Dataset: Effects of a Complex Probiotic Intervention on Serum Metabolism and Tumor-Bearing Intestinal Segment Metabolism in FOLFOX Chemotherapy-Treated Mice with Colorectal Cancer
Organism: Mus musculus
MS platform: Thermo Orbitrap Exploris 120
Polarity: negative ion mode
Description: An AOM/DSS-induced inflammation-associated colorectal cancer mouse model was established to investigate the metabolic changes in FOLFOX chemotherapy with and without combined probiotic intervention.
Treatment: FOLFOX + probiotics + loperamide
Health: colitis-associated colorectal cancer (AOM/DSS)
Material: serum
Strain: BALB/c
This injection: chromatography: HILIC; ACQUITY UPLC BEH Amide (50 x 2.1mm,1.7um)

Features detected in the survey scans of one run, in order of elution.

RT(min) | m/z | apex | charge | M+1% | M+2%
3.04 | 411.090 | 3.9e5 | - | - | -
3.04 | 159.965 | 3.7e5 | - | - | -
3.04 | 312.024 | 3.5e5 | - | - | -
3.04 | 336.970 | 3.3e5 | - | - | -
3.04 | 532.923 | 3.2e5 | - | - | -
3.04 | 158.969 | 3.1e5 | - | - | -
3.04 | 463.952 | 3.0e5 | - | - | -
3.04 | 454.917 | 3.0e5 | - | - | -
3.04 | 196.058 | 2.7e5 | - | - | -
3.04 | 552.896 | 2.6e5 | - | - | -
3.04 | 465.044 | 2.5e5 | - | - | -
3.04 | 353.208 | 2.4e5 | 1 | 24 | -
3.04 | 842.827 | 2.3e5 | - | - | -
3.04 | 741.850 | 2.2e5 | - | - | -
3.04 | 281.089 | 2.1e5 | - | - | -
3.04 | 563.022 | 2.1e5 | - | - | -
3.04 | 561.929 | 2.1e5 | - | - | -
3.04 | 510.932 | 2.1e5 | - | - | -
3.04 | 283.105 | 1.9e5 | - | - | -
3.04 | 982.730 | 1.8e5 | - | - | -
3.04 | 212.956 | 1.8e5 | - | - | -
3.04 | 480.931 | 1.8e5 | - | - | -
3.04 | 436.905 | 1.8e5 | - | - | -
3.04 | 839.827 | 1.7e5 | - | - | -
3.04 | 356.939 | 1.6e5 | - | - | -
3.04 | 338.928 | 1.6e5 | - | - | -
3.04 | 980.738 | 1.5e5 | - | - | -
3.04 | 539.950 | 1.5e5 | - | - | -
3.04 | 643.874 | 1.5e5 | - | - | -
3.04 | 690.807 | 1.5e5 | - | - | -
3.04 | 441.973 | 1.5e5 | - | - | -
3.04 | 743.851 | 1.4e5 | - | - | -
3.04 | 365.975 | 1.4e5 | - | - | -
3.04 | 886.743 | 1.3e5 | - | - | -
3.04 | 452.900 | 1.3e5 | - | - | -
3.04 | 630.900 | 1.3e5 | - | - | -
3.04 | 379.225 | 1.2e5 | - | - | -
3.04 | 510.883 | 1.1e5 | - | - | -
3.04 | 381.240 | 1.1e5 | - | - | -
3.04 | 382.954 | 1.1e5 | - | - | -
3.04 | 265.074 | 1.1e5 | - | - | -
3.04 | 453.895 | 1.0e5 | - | - | -
3.04 | 97.977 | 1.0e5 | - | - | -
3.04 | 172.985 | 1.0e5 | - | - | -
3.04 | 436.945 | 9.9e4 | - | - | -
3.04 | 984.715 | 9.8e4 | - | - | -
3.04 | 742.774 | 9.8e4 | - | - | -
3.04 | 287.051 | 9.6e4 | - | - | -
3.04 | 1080.704 | 9.3e4 | - | - | -
3.04 | 256.058 | 8.9e4 | - | - | -
3.04 | 210.962 | 8.8e4 | - | - | -
3.04 | 592.830 | 8.7e4 | - | - | -
3.04 | 171.027 | 8.3e4 | - | - | -
3.04 | 396.978 | 7.9e4 | - | - | -
3.04 | 149.944 | 7.4e4 | - | - | -
3.04 | 355.918 | 7.4e4 | - | - | -
3.04 | 171.006 | 7.3e4 | - | - | -
3.04 | 412.906 | 6.7e4 | - | - | -
3.04 | 277.032 | 6.6e4 | - | - | -
3.04 | 465.950 | 6.0e4 | - | - | -
3.04 | 572.858 | 5.6e4 | - | - | -
3.04 | 394.027 | 4.8e4 | - | - | -
3.04 | 199.169 | 4.7e4 | - | - | -
3.04 | 203.093 | 4.6e4 | - | - | -
3.04 | 768.812 | 4.6e4 | - | - | -
3.04 | 414.954 | 4.5e4 | - | - | -
3.05 | 267.074 | 1.7e6 | 1 | 11 | -
3.05 | 294.118 | 1.1e6 | 1 | 11 | -
3.05 | 242.043 | 9.5e5 | - | - | -
3.05 | 392.879 | 8.4e5 | 1 | 8 | 31
3.05 | 294.902 | 5.8e5 | - | - | -
3.05 | 215.007 | 5.2e5 | - | - | -
3.05 | 714.894 | 4.4e5 | - | - | -
3.05 | 301.062 | 3.8e5 | - | - | -
3.05 | 684.884 | 3.1e5 | - | - | -
3.05 | 648.849 | 2.4e5 | 1 | 24 | 66
3.05 | 249.025 | 2.0e5 | - | - | -
3.05 | 368.155 | 1.9e5 | - | - | -
3.05 | 137.996 | 1.9e5 | - | - | -
3.05 | 179.038 | 1.7e5 | - | - | -
3.05 | 238.092 | 1.7e5 | - | - | -
3.05 | 391.151 | 1.7e5 | - | - | -
3.05 | 296.900 | 1.5e5 | - | - | -
3.05 | 377.209 | 1.3e5 | - | - | -
3.05 | 550.875 | 1.3e5 | 1 | 57 | 79
3.05 | 198.017 | 1.2e5 | - | - | -
3.05 | 644.798 | 1.1e5 | - | - | -
3.05 | 147.946 | 1.1e5 | - | - | -
3.05 | 490.913 | 9.7e4 | - | - | -
3.05 | 221.154 | 9.7e4 | - | - | -
3.05 | 235.120 | 9.4e4 | - | - | -
3.05 | 608.909 | 9.2e4 | - | - | -
3.05 | 447.921 | 8.6e4 | - | - | -
3.05 | 228.027 | 8.6e4 | - | - | -
3.05 | 170.022 | 8.5e4 | - | - | -
3.05 | 197.092 | 7.8e4 | - | - | -
3.05 | 207.050 | 7.6e4 | - | - | -
3.05 | 824.721 | 7.0e4 | - | - | -
3.05 | 248.995 | 6.9e4 | - | - | -
3.05 | 545.897 | 6.9e4 | - | - | -
3.05 | 670.835 | 6.6e4 | - | - | -
3.05 | 355.150 | 6.6e4 | - | - | -
3.05 | 137.024 | 6.4e4 | - | - | -
3.05 | 703.895 | 5.8e4 | - | - | -
3.05 | 158.980 | 4.6e4 | - | - | -
3.05 | 246.980 | 4.3e4 | - | - | -
3.06 | 221.030 | 4.3e5 | - | - | -
3.06 | 217.011 | 2.4e5 | - | - | -
3.06 | 262.092 | 1.8e5 | - | - | -
3.06 | 189.066 | 1.7e5 | - | - | -
3.06 | 352.212 | 1.3e5 | - | - | -
3.06 | 274.140 | 1.2e5 | - | - | -
3.06 | 292.102 | 1.1e5 | - | - | -
3.06 | 235.083 | 1.0e5 | - | - | -
3.06 | 299.098 | 1.0e5 | - | - | -
3.06 | 154.061 | 7.2e4 | - | - | -
3.06 | 349.944 | 6.5e4 | - | - | -
3.06 | 726.745 | 4.9e4 | - | - | -
3.07 | 283.067 | 1.4e6 | - | - | -
3.07 | 381.044 | 2.5e5 | - | - | -
3.07 | 363.073 | 1.0e5 | - | - | -
3.07 | 154.036 | 9.2e4 | - | - | -
3.07 | 134.047 | 5.0e4 | - | - | -
3.07 | 307.263 | 3.8e4 | - | - | -
3.09 | 350.868 | 1.6e5 | - | - | -
3.09 | 133.050 | 9.7e4 | - | - | -
3.09 | 252.892 | 8.9e4 | - | - | -
3.09 | 160.061 | 5.3e4 | - | - | -
3.09 | 115.003 | 5.2e4 | - | - | -
3.09 | 450.843 | 4.7e4 | - | - | -
3.09 | 548.820 | 4.1e4 | - | - | -
3.09 | 162.982 | 3.6e4 | - | - | -
3.09 | 380.256 | 3.3e4 | - | - | -
3.10 | 187.072 | 3.4e5 | - | - | -
3.10 | 448.845 | 1.2e5 | - | - | -
3.10 | 139.051 | 1.2e5 | - | - | -
3.10 | 245.113 | 1.2e5 | - | - | -
3.10 | 334.837 | 1.1e5 | - | - | -
3.10 | 546.822 | 9.0e4 | - | - | -
3.10 | 432.814 | 8.0e4 | - | - | -
3.10 | 628.767 | 6.3e4 | - | - | -
3.10 | 125.900 | 6.1e4 | - | - | -
3.10 | 530.791 | 5.6e4 | - | - | -
3.10 | 352.866 | 5.5e4 | - | - | -
3.10 | 117.954 | 4.9e4 | - | - | -
3.10 | 172.061 | 3.4e4 | - | - | -
3.10 | 590.809 | 3.3e4 | - | - | -
3.10 | 630.770 | 2.9e4 | - | - | -
3.10 | 139.026 | 2.7e4 | - | - | -
3.11 | 116.035 | 3.6e5 | 1 | 5 | -
3.11 | 236.860 | 1.4e5 | - | - | -
3.11 | 296.099 | 1.2e5 | - | - | -
3.11 | 158.045 | 9.2e4 | - | - | -
3.11 | 174.992 | 3.7e4 | - | - | -
3.11 | 134.865 | 3.4e4 | - | - | -
3.11 | 238.858 | 3.1e4 | - | - | -
3.11 | 217.029 | 2.9e4 | - | - | -
3.12 | 162.939 | 5.1e5 | - | - | -
3.12 | 103.003 | 4.5e4 | - | - | -
3.12 | 591.807 | 4.4e4 | - | - | -
3.12 | 493.830 | 4.4e4 | - | - | -
3.12 | 164.937 | 3.8e4 | - | - | -
3.12 | 216.986 | 3.2e4 | - | - | -
3.12 | 336.835 | 3.1e4 | - | - | -
3.12 | 612.794 | 2.9e4 | - | - | -
3.14 | 196.072 | 4.0e5 | - | - | -
3.14 | 376.905 | 5.6e4 | - | - | -
3.14 | 474.882 | 5.1e4 | - | - | -
3.14 | 334.895 | 4.4e4 | - | - | -
3.14 | 432.871 | 4.3e4 | - | - | -
3.14 | 530.848 | 3.6e4 | - | - | -
3.14 | 395.853 | 3.4e4 | - | - | -
3.14 | 188.056 | 2.7e4 | - | - | -
3.15 | 379.880 | 2.8e4 | - | - | -
3.17 | 242.051 | 3.0e5 | 1 | 6 | -
3.17 | 341.083 | 2.6e5 | 1 | 13 | -
3.17 | 230.114 | 1.1e5 | - | - | -
3.17 | 163.061 | 5.7e4 | - | - | -
3.17 | 253.056 | 5.1e4 | - | - | -
3.17 | 413.167 | 3.5e4 | - | - | -
3.17 | 243.134 | 3.0e4 | - | - | -
3.17 | 325.088 | 2.9e4 | - | - | -
3.18 | 88.040 | 2.7e5 | - | - | -
3.18 | 173.056 | 2.2e5 | - | - | -
3.18 | 216.098 | 2.1e5 | - | - | -
3.19 | 146.966 | 5.8e5 | - | - | -
3.19 | 102.056 | 1.2e5 | - | - | -
3.19 | 281.102 | 6.6e4 | - | - | -
3.19 | 278.928 | 4.1e4 | - | - | -
3.19 | 229.082 | 4.1e4 | - | - | -
3.19 | 556.885 | 3.1e4 | - | - | -
3.21 | 170.057 | 2.8e4 | - | - | -
3.22 | 199.097 | 8.6e4 | - | - | -
3.22 | 271.154 | 6.3e4 | - | - | -
3.23 | 307.083 | 1.1e5 | - | - | -
3.23 | 200.052 | 4.6e4 | - | - | -
3.23 | 360.931 | 3.7e4 | - | - | -
3.23 | 458.908 | 2.8e4 | - | - | -
3.23 | 124.984 | 2.7e4 | - | - | -
3.24 | 324.072 | 2.0e5 | - | - | -
